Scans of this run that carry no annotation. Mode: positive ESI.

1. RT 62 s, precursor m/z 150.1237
strong (>30%): 134.0985 135.1039
medium (5-30%): 91.0507 94.0682 103.0518 106.0615 107.0745 108.0816 115.0535 120.0826 134.9407 136.1073 137.1133 150.1277

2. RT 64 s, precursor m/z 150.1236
strong (>30%): 134.0971 135.1046 136.1080
medium (5-30%): 102.0342 102.9509 106.0636 107.0724 115.0515 116.9330 119.0693 120.0808 121.0866 135.1282 148.1177

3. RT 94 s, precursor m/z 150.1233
strong (>30%): 120.0802 121.0864 134.0976 135.1053 136.1066
medium (5-30%): 91.0640 106.0655 116.9311 117.0581 118.0615 133.0883 134.9392

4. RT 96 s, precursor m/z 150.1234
strong (>30%): 134.0973 135.1048
medium (5-30%): 91.0545 106.0699 107.0759 108.0816 115.0023 117.9621 119.0757 120.0809 121.0777 132.0811 136.1084 148.1175

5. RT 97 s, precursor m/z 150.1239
strong (>30%): 134.0961 135.1053
medium (5-30%): 91.0545 108.0857 118.0636 119.0723 120.0839 121.0820 134.0659 134.9409 136.1097 148.1102 150.1260

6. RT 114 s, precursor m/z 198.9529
strong (>30%): 122.9496 138.9528 140.9627 156.9616 158.9689 174.9719 176.9830
medium (5-30%): 101.9455 116.9323 120.9484 120.9944 139.9530 140.9451 168.9934

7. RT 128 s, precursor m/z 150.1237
strong (>30%): 134.0977 135.1042
medium (5-30%): 91.9780 94.0664 103.0559 104.0503 107.0703 107.0868 120.0829 121.0880 125.9948 132.0688 134.9454 136.1066

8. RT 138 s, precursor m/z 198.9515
strong (>30%): 122.9483 138.9539 140.9610 156.9597 158.9683 174.9739
medium (5-30%): 106.9940 112.0380 116.9397 118.9432 151.9495 176.9804 177.9944 178.9861

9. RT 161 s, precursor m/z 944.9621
strong (>30%): 107.9637 222.2097 548.8118 636.2360 649.0148 722.1602 729.6722 739.7326 784.8053 792.8597 930.8784

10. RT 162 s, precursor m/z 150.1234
strong (>30%): 134.0961 135.1049 136.1072
medium (5-30%): 106.0655 115.0492 118.0637 120.0816 121.0856 134.9361
weak (<5%): 94.0759 116.9304 136.9408

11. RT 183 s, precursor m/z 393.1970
strong (>30%): 127.9728 134.9454 141.0942 149.0237 153.0507 163.0448 207.0654 249.0987 268.9568 281.1049 329.1921 332.1959 339.8165 377.1295

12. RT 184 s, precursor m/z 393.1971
strong (>30%): 107.9680 113.0220 123.0766 191.1078 205.1142 222.9374 261.0039 266.9339 275.0849 281.8864 282.1137 334.8784 336.8990 390.0542

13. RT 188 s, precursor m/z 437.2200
strong (>30%): 104.0097 201.0416 245.9146 267.9850 281.1049 285.8529 294.1492 296.8929 314.9320 339.1601 378.8513 406.8570 419.1681 433.7988

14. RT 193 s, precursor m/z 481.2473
strong (>30%): 130.0977 193.0851 194.1235 223.0915 260.8492 297.8912 299.0465 307.0527 311.1745 315.0870 324.9411 326.0110 346.4034 351.9481

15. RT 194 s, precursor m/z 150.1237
strong (>30%): 134.0970 135.1055
medium (5-30%): 45.9406 105.0617 106.0677 107.0703 116.9316 118.9542 120.0796 121.0821 135.1319 136.1115 148.1070
weak (<5%): 121.8982

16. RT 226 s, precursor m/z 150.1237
strong (>30%): 134.0970 135.1044
medium (5-30%): 106.0648 120.0814 136.1059
weak (<5%): 93.0672 104.0563 107.0660 119.0714 121.0843 122.0988 132.0825 133.0908 134.9464

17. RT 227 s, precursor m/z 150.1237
strong (>30%): 134.0970 135.1046
medium (5-30%): 107.0745 120.0829 132.0818 136.1066
weak (<5%): 92.0544 103.0629 106.0677 116.9329 121.0997 134.0154 137.1110 146.0997

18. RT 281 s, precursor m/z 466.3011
strong (>30%): 158.0818 199.1492 209.1311 227.1438 227.1803 319.2437 337.2516 338.2572 412.2849 413.2888
medium (5-30%): 185.1363 213.1634 241.1937 355.2700

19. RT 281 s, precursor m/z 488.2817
strong (>30%): 413.2626 414.2699 470.2843 471.2937
medium (5-30%): 115.0727 122.0321 162.1361 184.1050 256.9076 266.1180 313.9859 334.9216 433.2266 438.2324

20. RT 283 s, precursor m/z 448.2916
strong (>30%): 209.1321 337.2558 412.2904
medium (5-30%): 107.0859 158.0837 159.1206 171.1174 175.1569 185.0812 189.1291 199.1440 225.1713 295.2515 413.2886

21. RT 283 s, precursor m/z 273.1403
strong (>30%): 105.0698 107.0854 109.1062 157.1001 188.1014 212.1104 214.1496 219.1292 220.1160 222.1422 223.1107 244.1367 253.1351 254.2351

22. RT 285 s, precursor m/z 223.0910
strong (>30%): 101.9475 121.0290 149.0257 176.9824
medium (5-30%): 96.9702 98.9775 116.9328 122.9540 136.0016 140.9901 148.1152 150.0286 154.9622 161.1317

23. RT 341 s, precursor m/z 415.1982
strong (>30%): 119.0869
medium (5-30%): 107.0871 111.0429 111.0836 120.0915 130.0545 133.0723 135.0825 143.0581 189.0551 268.8716 298.0768 301.1409 308.9317

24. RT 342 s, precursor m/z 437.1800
strong (>30%): 139.0401 163.1461 167.1049 169.0502 193.0851 210.0829 219.1378 239.1331 291.1595 294.9718 307.8796 386.9857 392.2378 435.2449

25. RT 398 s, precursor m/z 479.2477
strong (>30%): 207.0968 221.0838 239.1272 253.0149 261.0969 263.1935 322.8961 323.8589 331.2533 348.2507 365.1295 403.2879 404.2917 477.2511

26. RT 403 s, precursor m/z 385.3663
strong (>30%): 324.3275
medium (5-30%): 123.1229 127.0828 134.0798 137.0947 140.0677 147.1142 179.0742 189.1565 193.1213 205.0228 219.0232 280.9113 325.3240

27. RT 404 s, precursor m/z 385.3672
strong (>30%): 324.3276 325.3257
medium (5-30%): 118.0010 123.1162 151.1117 181.0824 188.9211 203.9100 211.1199 219.1145 227.0536 235.8976 302.8374 304.8876

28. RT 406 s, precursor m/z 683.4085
strong (>30%): 200.9935 226.9548 298.9333 299.1157 302.1557 321.0429 337.1728 379.1263 423.1623 452.8973 455.8243 495.8368 510.8294 539.3055

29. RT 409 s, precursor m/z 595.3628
strong (>30%): 177.1247 250.9079 270.3145 279.0864 297.0574 301.1428 348.9568 361.2080 365.2284 379.3354 383.1474 434.8354 459.2894 471.0845

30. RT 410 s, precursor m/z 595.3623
strong (>30%): 129.9842 185.0784 200.9539 236.9440 279.1561 280.1812 319.1818 324.8910 355.1252 405.3086 458.2832 461.2190 540.2853 593.3641

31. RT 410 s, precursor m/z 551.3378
strong (>30%): 123.0831 153.0924 193.0880 321.1461 327.1837 363.2228 365.2586 388.8793 403.3198 433.2907 461.2703 488.3227 531.3530 549.3328

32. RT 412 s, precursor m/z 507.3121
strong (>30%): 99.9520 209.0804 223.1986 275.2529 291.8665 318.8606 335.1766 349.1500 364.9278 374.1591 395.2789 406.3269 493.2827 499.7971

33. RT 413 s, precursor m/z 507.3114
strong (>30%): 142.0627 177.1725 181.1629 205.0628 205.1226 207.1370 214.9193 239.0566 305.1242 309.1281 351.2284 402.1699 402.7728 404.8083

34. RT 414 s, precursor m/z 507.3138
strong (>30%): 221.1903 243.1291 249.1927 299.1706 307.1889 307.2552 317.1536 325.8316 371.1603 445.2427 472.3249 489.3744 505.2740 505.3498

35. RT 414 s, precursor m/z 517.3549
strong (>30%): 175.0252 181.0851 222.1326 246.9172 251.0907 252.9009 269.1263 363.2267 397.9026 414.8477 448.1323 459.3266 463.2515 515.3391

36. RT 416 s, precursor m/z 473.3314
strong (>30%): 107.9656 132.9871 135.0029 159.1117 189.0220 192.1789 197.0780 208.0655 222.1469 281.1609 300.9246 329.0901 457.3158 471.1785

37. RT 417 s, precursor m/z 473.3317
strong (>30%): 133.1019 193.0903 233.0842 274.8595 306.8673 346.1621 360.8515 369.8592 383.2866 408.8733 413.2755 417.2620 435.2659 471.2647

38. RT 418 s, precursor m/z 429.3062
strong (>30%): 195.1478 201.1200 261.1362 311.2969 333.2913 427.2115
medium (5-30%): 109.1039 295.1390 313.0902 323.2353 359.2539 361.8580 373.2735 405.1676

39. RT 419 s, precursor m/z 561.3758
strong (>30%): 207.0591 231.1438 236.9099 263.9145 307.1778 315.9668 350.2137 377.2675 443.7648 503.3485 515.8466 558.9179 559.3132 559.3885

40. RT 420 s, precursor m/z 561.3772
strong (>30%): 213.0790 249.1140 303.2078 377.8597 390.8792 404.2153 419.1796 431.3146 478.8389 502.3941 518.3770 542.3779 559.3094 559.3798

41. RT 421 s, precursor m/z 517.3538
strong (>30%): 123.0457 205.0885 209.1267 228.9049 265.0966 274.9231 306.9835 323.9057 337.1730 344.8168 363.2476 383.2607 476.2304 515.2471

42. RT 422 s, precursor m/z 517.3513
strong (>30%): 109.1063 137.0995 141.0990 154.0965 278.1997 292.8980 295.1127 341.2563 361.2803 378.8980 387.1511 428.8970 459.3113 515.3422

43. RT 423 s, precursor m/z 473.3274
strong (>30%): 179.0637 189.1020 191.1794 224.9119 242.0074 273.1114 293.1774 304.9749 318.8788 336.1251 346.1671 350.8558 363.1779 428.2213

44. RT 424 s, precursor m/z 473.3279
strong (>30%): 232.9269 253.1101 259.0783 291.0920 300.9082 306.8683 320.9075 334.8928 383.2099 388.2559 412.0195 427.3196 457.3360 458.3390

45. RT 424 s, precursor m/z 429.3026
strong (>30%): 162.9380 183.1074 295.1535 301.1464 310.8835 311.2928 312.3028 336.8988 340.3449 352.8303 369.2253 391.1592 427.1839 427.2867

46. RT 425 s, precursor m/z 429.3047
strong (>30%): 125.0940 135.0542 158.9666 162.0958 204.9289 256.1684 287.0926 295.1980 321.0288 329.2139 334.8635 344.1962 372.6866 373.2516

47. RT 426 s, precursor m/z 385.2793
strong (>30%): 101.0636 123.0547 126.0486 172.0057 179.1038 193.0552 193.0829 224.9210 288.0953 291.1502 304.1347 314.8900 324.3307 338.2120

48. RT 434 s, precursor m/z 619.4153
strong (>30%): 107.9867 277.1087 291.2722 311.1751 317.2497 333.1980 361.2576 390.9548 449.2922 451.8014 489.3399 512.8063 602.3791 617.4008

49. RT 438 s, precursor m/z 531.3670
strong (>30%): 137.0970 171.0254 224.1184 295.1124 313.8556 319.2269 329.2354 333.2740 372.1986 385.8362 429.2305 445.3605 447.3071 529.2758

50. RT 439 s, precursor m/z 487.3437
strong (>30%): 135.0032 161.0358 181.0772 199.1498 237.1557 245.1412 253.1069 287.1161 305.1659 306.1680 361.1816 361.2346 365.1449 480.2080

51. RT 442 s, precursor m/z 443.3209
strong (>30%): 135.0007 170.9992 179.1006 181.0823 202.9306 226.9155 249.2272 297.1635 311.2973 325.1061 342.2269 387.3042 414.7988 441.1784

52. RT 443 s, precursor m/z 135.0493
strong (>30%): 120.0813 121.0893
medium (5-30%): 88.9494 92.0601 103.0559 106.0648 108.0817 116.9290 118.0659

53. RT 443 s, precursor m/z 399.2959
strong (>30%): 109.1000 120.0943 123.0831 123.1229 143.0321 177.0717 217.1159 247.9315 301.1049 315.1576 323.3541 332.1015 354.8854 384.4067

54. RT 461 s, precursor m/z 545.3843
strong (>30%): 169.0865 201.9622 219.1732 277.1545 289.0951 303.8700 339.0789 393.8633 397.1840 412.9606 437.2327 473.3198 482.2242 487.3245

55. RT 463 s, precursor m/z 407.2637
strong (>30%): 281.1752 295.1519
medium (5-30%): 123.0413 123.1186 137.0040 149.0258 168.0404 223.1008 242.9247 278.1532 292.2376 334.2850 351.1801 405.2892

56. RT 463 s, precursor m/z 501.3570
strong (>30%): 107.9618 158.9652 226.9549 236.9720 251.1289 307.1509 337.1694 344.8871 360.8680 412.3228 443.2215 444.3115 456.3474 466.2811

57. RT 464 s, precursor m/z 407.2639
strong (>30%): 128.1102 137.0574 168.0351 207.9512 221.9281 224.9087 281.1742 282.1904 295.1539 296.1569 297.1538 319.1665 332.2648 405.2248

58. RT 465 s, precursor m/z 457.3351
strong (>30%): 118.9759 135.0032 192.0553 226.9188 237.1158 242.1528 276.9268 294.8868 295.1960 297.2085 306.2376 313.2355 328.8961 404.1799

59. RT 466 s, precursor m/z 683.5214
strong (>30%): 353.2686 354.2708
medium (5-30%): 193.0856 216.9228 221.1523 310.1686 333.1547 346.9046 351.2214 353.2159 355.2986 521.2598 545.7868 665.3879

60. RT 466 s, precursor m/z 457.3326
strong (>30%): 107.9681 115.1371 128.9565 155.1062 191.0722 197.0828 225.0762 235.0979 242.9187 313.2067 331.2167 344.8800 455.1922 455.2389

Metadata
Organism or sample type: Acropora yongei
MS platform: maXis
Extract: 70% methanol
Material: coral tissue extract
Method: C18 UPLC, positive ESI, maXis Q-TOF
Dataset: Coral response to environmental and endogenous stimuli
